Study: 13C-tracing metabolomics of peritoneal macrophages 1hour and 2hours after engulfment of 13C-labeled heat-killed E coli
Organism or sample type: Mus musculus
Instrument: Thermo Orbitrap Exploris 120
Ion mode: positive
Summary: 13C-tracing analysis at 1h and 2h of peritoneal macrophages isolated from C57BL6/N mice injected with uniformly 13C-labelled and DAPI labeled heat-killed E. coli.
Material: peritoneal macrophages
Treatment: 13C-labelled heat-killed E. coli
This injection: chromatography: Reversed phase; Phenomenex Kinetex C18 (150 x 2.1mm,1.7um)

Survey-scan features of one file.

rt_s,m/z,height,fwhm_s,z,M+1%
45,181.996,7.5e4,4,-,-
45,345.997,6.6e4,7,-,-
45,112.520,5.7e4,3,-,-
45,145.990,4.8e4,2,-,-
45,140.988,4.5e4,7,-,-
46,691.012,2.5e5,7,1,39
46,488.999,1.3e5,7,-,-
46,108.518,1.1e5,18,-,-
46,182.081,9.8e4,6,-,-
46,712.994,6.3e4,6,1,45
46,108.023,5.5e4,4,-,-
46,106.520,5.1e4,5,-,-
46,288.004,4.9e4,7,-,-
46,82.537,6.7e5,4,-,-
46,470.988,6.0e4,6,-,-
46,345.998,5.4e4,4,-,-
46,476.953,4.5e4,7,-,-
46,81.521,7.3e5,1,-,-
46,112.018,5.4e5,6,-,-
46,91.028,1.1e5,35,-,-
46,488.961,6.2e4,11,-,-
46,184.985,2.8e5,4,-,-
46,110.522,9.1e4,2,-,-
46,83.536,8.7e4,15,-,-
46,191.001,7.2e4,11,-,-
46,143.040,7.2e4,52,-,-
46,105.520,6.6e4,7,-,-
46,235.960,5.1e4,6,-,-
46,109.515,5.0e4,5,-,-
47,88.023,9.9e4,9,-,-
47,329.160,7.8e4,26,-,-
47,102.536,4.6e4,13,-,-
47,211.941,9.0e4,36,-,-
47,170.982,6.9e4,12,-,-
47,355.025,6.5e4,19,-,-
47,142.967,4.6e4,15,-,-
47,193.930,1.8e5,28,-,-
47,337.015,8.0e4,20,-,-
48,234.957,1.5e5,27,-,-
48,404.236,1.3e5,63,-,-
48,174.012,2.5e5,11,-,-
48,172.977,1.1e6,4,1,4
48,190.988,1.6e5,13,-,-
49,158.961,2.5e5,3,-,-
49,131.974,2.2e5,4,-,-
49,118.528,1.8e5,4,-,-
49,481.982,5.5e4,25,-,-
49,181.996,7.5e4,7,2,25
49,538.932,6.6e4,14,-,-
49,112.520,5.2e4,4,-,-
49,126.987,5.0e4,11,-,-
49,202.078,8.3e5,26,-,-
50,172.977,1.1e6,11,-,-
50,214.004,7.7e4,12,-,-
50,112.018,5.0e5,2,-,-
51,442.971,8.8e4,26,-,-
51,98.984,3.8e5,8,-,-
52,77.999,2.6e5,7,-,-
52,128.951,1.6e5,58,-,-
52,111.020,1.3e6,2,-,-
52,131.974,2.8e5,4,-,-
53,238.928,4.7e4,30,-,-
53,132.102,5.0e5,9,1,7
53,486.961,2.8e5,29,-,-
53,113.964,1.1e6,8,-,-
53,70.013,2.8e5,18,-,-
53,118.528,2.8e5,5,-,-
54,141.114,2.7e5,9,-,-
54,68.994,1.7e5,7,-,-
55,113.964,1.2e6,2,-,-
55,181.996,5.9e4,2,-,-
55,111.020,1.3e6,4,-,-
55,112.520,5.3e4,6,-,-
56,100.014,1.4e5,62,-,-
56,146.961,5.1e4,55,-,-
56,487.964,4.9e4,24,-,-
56,131.974,3.2e5,3,-,-
56,68.994,1.7e5,2,-,-
56,101.509,1.1e5,60,-,-
57,90.009,3.0e5,10,-,-
57,172.956,2.4e5,12,-,-
57,89.008,6.9e4,10,-,-
58,100.510,6.6e5,2,-,-
58,112.520,4.8e4,3,-,-
58,68.993,1.8e5,2,-,-
59,78.999,5.2e4,32,-,-
59,118.528,3.1e5,6,-,-
59,119.528,6.9e4,52,-,-
59,113.964,1.3e6,4,-,-
59,232.980,4.5e4,6,-,-
60,218.139,1.6e5,6,1,18
60,181.996,7.5e4,7,-,-
61,223.988,3.9e5,25,-,-
61,101.012,5.0e4,3,-,-
62,141.114,2.6e5,2,-,-
62,102.034,5.8e5,28,-,-
62,112.520,6.2e4,4,-,-
63,115.964,1.4e5,22,-,-
64,90.507,4.1e5,25,-,-
64,68.993,2.3e5,5,-,-
64,181.996,7.6e4,2,-,-
64,81.521,8.8e5,22,-,-
64,100.510,7.7e5,15,-,-
64,112.018,5.8e5,6,-,-
64,143.959,5.4e4,21,-,-
65,159.969,5.9e5,19,-,-
65,101.012,5.2e4,8,-,-
65,109.023,2.1e5,16,-,-
66,82.537,6.4e5,22,-,-
66,112.520,5.1e4,4,-,-
66,184.986,3.0e5,5,-,-
67,161.970,6.4e4,56,-,-
67,154.990,8.6e5,24,-,-
68,118.528,3.7e5,19,-,-
68,112.520,5.2e4,4,-,-
68,98.016,4.9e4,2,-,-
68,184.986,3.1e5,2,-,-
68,181.996,8.6e4,4,-,-
69,145.035,5.3e4,54,-,-
69,181.996,8.6e4,1,-,-
69,68.993,2.5e5,6,-,-
70,159.969,6.7e5,4,-,-
70,97.515,6.1e5,26,-,-
70,186.956,4.6e5,16,-,-
71,109.023,1.8e5,12,-,-
71,181.996,8.8e4,2,-,-
71,195.993,2.4e5,32,-,-
71,200.000,4.9e4,43,-,-
71,172.977,3.0e5,32,-,-
71,82.537,6.2e5,3,-,-
72,181.996,7.5e4,3,-,-
72,176.972,3.7e5,19,-,-
73,159.969,7.1e5,4,-,-
73,184.986,3.2e5,3,-,-
73,156.966,1.1e5,45,-,-
74,77.999,4.5e5,22,-,-
74,101.012,4.7e4,5,-,-
74,70.013,3.0e5,12,-,-
74,180.990,1.1e5,30,-,-
74,282.910,6.7e4,53,-,-
74,143.959,5.0e4,12,-,-
74,112.520,4.9e4,4,-,-
74,111.020,1.2e6,4,-,-
74,186.956,5.3e5,8,-,-
74,176.972,3.5e5,5,1,5
74,68.993,2.0e5,2,-,-
75,170.488,8.6e4,56,-,-
75,155.975,6.7e4,60,-,-
75,99.014,6.3e5,2,-,-
75,92.522,5.5e4,5,-,-
76,82.537,6.6e5,21,-,-
76,87.004,6.2e5,26,-,-
76,90.507,4.2e5,4,-,-
77,97.515,6.3e5,3,-,-
77,130.967,1.6e5,46,-,-
77,80.050,5.7e4,28,-,-
77,87.081,1.2e5,53,-,-
77,101.011,5.0e4,5,-,-
77,87.004,5.9e5,2,-,-
77,79.018,4.4e5,56,-,-
77,181.996,8.0e4,4,-,-
77,143.997,7.7e4,60,-,-
77,83.037,6.9e4,6,-,-
78,102.034,4.4e5,2,-,-
79,97.515,6.7e5,2,-,-
79,158.003,3.1e5,37,-,-
79,91.028,9.2e4,2,-,-
79,81.521,8.3e5,5,-,-
80,111.020,1.2e6,2,-,-
80,68.993,2.3e5,5,-,-
80,73.532,1.5e5,52,-,-
80,186.956,5.2e5,4,-,-
80,166.086,2.0e5,17,-,-
80,143.959,4.6e4,5,-,-
81,176.013,8.1e4,56,-,-
81,176.972,3.4e5,3,-,-
81,142.962,6.4e4,39,-,-
81,70.013,2.9e5,5,-,-
81,68.993,2.0e5,1,-,-
81,182.962,8.1e4,61,-,-
82,149.940,5.0e4,53,-,-
82,159.962,4.6e4,40,-,-
82,158.003,3.1e5,3,-,-
82,101.012,5.4e4,3,-,-
82,112.520,5.0e4,3,-,-
82,176.972,3.4e5,2,-,-
82,201.973,4.6e4,58,-,-
83,115.964,1.3e5,1,-,-
83,142.959,4.6e4,42,-,-
83,87.004,5.9e5,14,-,-
83,148.977,1.7e5,46,-,-
83,118.528,3.7e5,18,-,-
84,184.986,3.4e5,11,1,6
84,154.967,1.3e5,57,-,-
84,91.028,1.2e5,15,-,-
84,125.986,2.0e5,62,-,-
84,159.969,7.9e5,9,1,4
84,157.974,5.1e4,45,-,-
85,68.993,2.4e5,4,-,-
85,130.008,6.1e4,53,-,-
